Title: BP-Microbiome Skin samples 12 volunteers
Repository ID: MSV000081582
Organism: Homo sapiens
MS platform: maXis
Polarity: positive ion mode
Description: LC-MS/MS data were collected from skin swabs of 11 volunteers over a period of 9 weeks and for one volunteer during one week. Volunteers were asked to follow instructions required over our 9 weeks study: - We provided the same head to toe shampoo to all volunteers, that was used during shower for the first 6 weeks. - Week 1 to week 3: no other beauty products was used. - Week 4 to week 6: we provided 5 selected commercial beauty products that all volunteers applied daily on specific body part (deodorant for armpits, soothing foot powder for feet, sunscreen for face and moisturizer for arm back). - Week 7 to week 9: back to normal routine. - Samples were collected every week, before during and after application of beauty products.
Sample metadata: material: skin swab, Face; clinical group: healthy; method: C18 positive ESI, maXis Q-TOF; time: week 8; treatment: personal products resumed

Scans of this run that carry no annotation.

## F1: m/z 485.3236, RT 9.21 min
117.0949; 121
121.1040; 126
122.9618; 111
139.1462; 139
165.0901; 126
187.1478; 188
213.1575; 349
216.9209; 153
217.0468; 104
226.0385; 102
284.8161; 136
301.1646; 136
317.8630; 151
321.8235; 89
358.1616; 119
369.3422; 146
369.8199; 134
417.8326; 87
465.3763; 109
469.3904; 136
483.3609; 104
485.3239; 1000

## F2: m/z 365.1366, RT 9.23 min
158.9704; 302
176.9353; 412
179.0996; 302
184.8868; 231
227.9617; 141
229.0104; 186
243.1075; 317
252.8680; 231
280.1124; 216
319.3112; 377
323.8565; 85
324.9808; 30
347.3163; 236
348.3248; 221
349.2641; 126
363.2781; 206
363.3159; 246
365.1365; 1000

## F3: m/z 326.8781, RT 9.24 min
90.9752; 527
123.9560; 154
158.9628; 1000
177.9734; 50
190.9034; 134
200.9505; 194
217.0384; 244
261.9223; 224
284.9206; 199
286.1063; 169
309.1626; 239

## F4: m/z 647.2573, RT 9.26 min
90.9776; 172
98.9826; 195
131.0737; 192
133.1025; 181
142.9376; 318
160.9558; 178
164.9212; 1000
186.1215; 186
232.1286; 175
232.9088; 728
256.9561; 178
264.8499; 496
269.2364; 264
278.9444; 172
279.9095; 178
282.8573; 238
428.3213; 169
512.7146; 206
521.3708; 189
572.2306; 175
611.4369; 186
647.2558; 350

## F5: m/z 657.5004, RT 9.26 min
87.0485; 598
145.8091; 579
159.9636; 589
162.9163; 691
181.1193; 701
191.1259; 710
195.1470; 682
216.9272; 691
253.1653; 701
265.1786; 589
266.1928; 710
282.1991; 607
291.7375; 1000
294.2094; 579
301.2411; 747
320.7480; 617
321.2538; 701
323.2415; 766
326.8866; 719
329.7646; 710
330.2521; 626
648.9866; 906

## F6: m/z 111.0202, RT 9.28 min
97.0112; 1000

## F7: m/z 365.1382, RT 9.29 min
80.9476; 215
90.9756; 260
109.1026; 220
139.9706; 80
151.0975; 315
158.9676; 420
172.9752; 65
176.9721; 240
209.0504; 230
228.8928; 320
288.1472; 330
294.9323; 220
299.1396; 95
319.1474; 200
320.8544; 290
347.3233; 205
348.1870; 160
349.2896; 180
363.1791; 140
365.1361; 1000

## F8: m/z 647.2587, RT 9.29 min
142.9442; 271
161.0716; 180
164.9215; 1000
177.1096; 393
189.1684; 198
195.1370; 172
221.1369; 206
232.9093; 698
253.2130; 159
257.2489; 211
262.8508; 167
264.8429; 234
267.0981; 182
271.2630; 180
301.2165; 180
311.0666; 164
313.7546; 161
347.9126; 216
396.4232; 180
417.2681; 172
525.2856; 161
647.2588; 328

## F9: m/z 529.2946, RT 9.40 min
95.0903; 316
133.1001; 361
142.9433; 1000
160.9516; 639
175.1363; 399
184.8840; 665
190.9018; 361
211.1597; 392
213.2157; 361
241.2172; 316
249.2675; 424
264.2662; 374
267.0917; 361
282.2715; 304
294.9495; 323
295.2705; 342
311.2911; 354
366.8747; 329
370.3402; 361
391.7705; 374
509.4602; 323
511.2760; 797

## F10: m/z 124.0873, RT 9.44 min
105.9569; 146
124.0872; 1000

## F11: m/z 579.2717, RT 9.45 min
89.0593; 198
115.0815; 201
122.9023; 165
132.9991; 198
142.9435; 380
164.9206; 1000
200.1788; 201
210.9261; 386
215.1561; 195
242.8996; 207
243.1559; 195
251.1950; 165
251.2360; 174
255.2314; 192
255.2664; 165
263.3297; 210
290.1687; 228
303.1743; 186
307.8947; 180
491.3880; 168
572.0728; 234
579.2744; 207

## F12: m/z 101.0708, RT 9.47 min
100.0382; 400
101.0729; 1000

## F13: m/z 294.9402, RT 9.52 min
82.9453; 306
90.9751; 444
137.9345; 132
158.9661; 972
159.9637; 292
171.1346; 389
176.1588; 42
182.8948; 292
226.9525; 1000
250.8774; 319
255.8230; 333

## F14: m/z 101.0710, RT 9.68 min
101.0716; 1000

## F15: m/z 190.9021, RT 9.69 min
121.9609; 676
122.9618; 738
178.9052; 1000
190.9017; 646

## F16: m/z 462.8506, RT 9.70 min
82.9886; 458
90.9756; 1000
98.9831; 390
113.1321; 373
122.0531; 746
158.9670; 669
197.0745; 331
200.9586; 398
214.8879; 627
226.9487; 754
226.9959; 805
227.9644; 246
290.8870; 432
300.8335; 466
301.2957; 356
304.7944; 263
307.9399; 153
331.0540; 339
337.2206; 365
346.8899; 237
387.1957; 347
421.3492; 508

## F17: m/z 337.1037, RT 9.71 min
107.9697; 221
126.1633; 29
132.9854; 202
162.9059; 159
184.0684; 212
189.1492; 173
190.9140; 144
190.9388; 188
191.9042; 154
218.9135; 260
232.0162; 298
240.0390; 72
242.8468; 183
294.9391; 188
335.2995; 264
337.1040; 1000

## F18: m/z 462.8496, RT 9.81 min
80.9460; 367
90.9787; 758
97.1034; 492
113.1312; 477
158.9651; 1000
161.0163; 344
183.2175; 516
184.8896; 438
191.8963; 352
226.9511; 984
250.9183; 336
252.8776; 484
267.0920; 320
294.9362; 312
326.8830; 477
328.9385; 406
329.2379; 320
346.7943; 461
350.8784; 312
397.7515; 438
414.8521; 438
447.4768; 383

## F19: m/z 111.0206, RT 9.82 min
100.0741; 1000

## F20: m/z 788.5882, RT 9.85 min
90.9795; 381
99.1197; 321
117.0929; 332
141.1610; 326
196.9910; 370
284.8131; 370
291.7210; 365
309.2831; 409
313.1988; 326
315.2885; 359
367.2596; 348
429.7581; 326
443.3146; 420
452.3551; 337
457.3121; 321
476.7674; 354
620.4305; 343
621.4312; 348
785.5945; 1000
786.6357; 326
787.0463; 376
788.5834; 420

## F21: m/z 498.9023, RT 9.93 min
90.9770; 266
133.0910; 79
158.9674; 271
159.9736; 105
160.0365; 104
162.9492; 84
184.8862; 111
208.1175; 123
226.9534; 1000
252.8869; 127
284.8165; 102
294.9375; 89
297.2450; 91
302.8302; 88
318.8708; 100
354.0880; 112
362.2859; 82
362.9257; 236
427.8028; 93
430.9112; 211
451.3705; 105
473.6602; 98

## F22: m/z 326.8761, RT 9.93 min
90.9783; 1000
133.9915; 526
158.9719; 798
159.9660; 316
179.0703; 535
200.9476; 298
251.9110; 333
253.0039; 438
293.8207; 53
311.3054; 175
325.1563; 570

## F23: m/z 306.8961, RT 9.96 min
151.8719; 351
165.1130; 430
198.8591; 360
200.8566; 438
212.8617; 535
218.8754; 404
226.8613; 474
234.8836; 395
236.8773; 447
247.9134; 324
249.1357; 290
256.8729; 509
258.8553; 1000
258.8841; 447
260.8926; 623
264.8870; 421
266.1536; 307
266.9033; 509
270.8867; 579
280.9278; 360
281.8949; 395
283.8910; 324

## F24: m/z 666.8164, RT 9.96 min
90.9737; 721
117.0885; 672
133.0909; 967
228.2047; 869
242.9523; 819
256.9080; 885
276.1602; 983
277.1025; 557
284.2697; 574
351.2802; 738
382.9167; 705
407.8160; 803
500.8593; 656
525.4361; 738
530.3140; 1000
555.3837; 738
591.7432; 918
612.4639; 623
622.6653; 836
635.1083; 934
648.7070; 803
664.9950; 656

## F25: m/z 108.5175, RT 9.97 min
74.9359; 160
78.0023; 229
79.0292; 211
83.0665; 214
87.0015; 380
88.0118; 181
95.0282; 154
96.0094; 328
97.0071; 205
98.0132; 1000
99.9447; 151
104.0401; 139
106.9620; 84

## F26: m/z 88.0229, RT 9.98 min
79.0169; 1000
88.0240; 504

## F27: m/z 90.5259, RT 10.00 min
77.9988; 74
79.0170; 736
85.0000; 26
87.0035; 161
87.9242; 44
88.0225; 1000
88.1126; 26
89.0202; 90
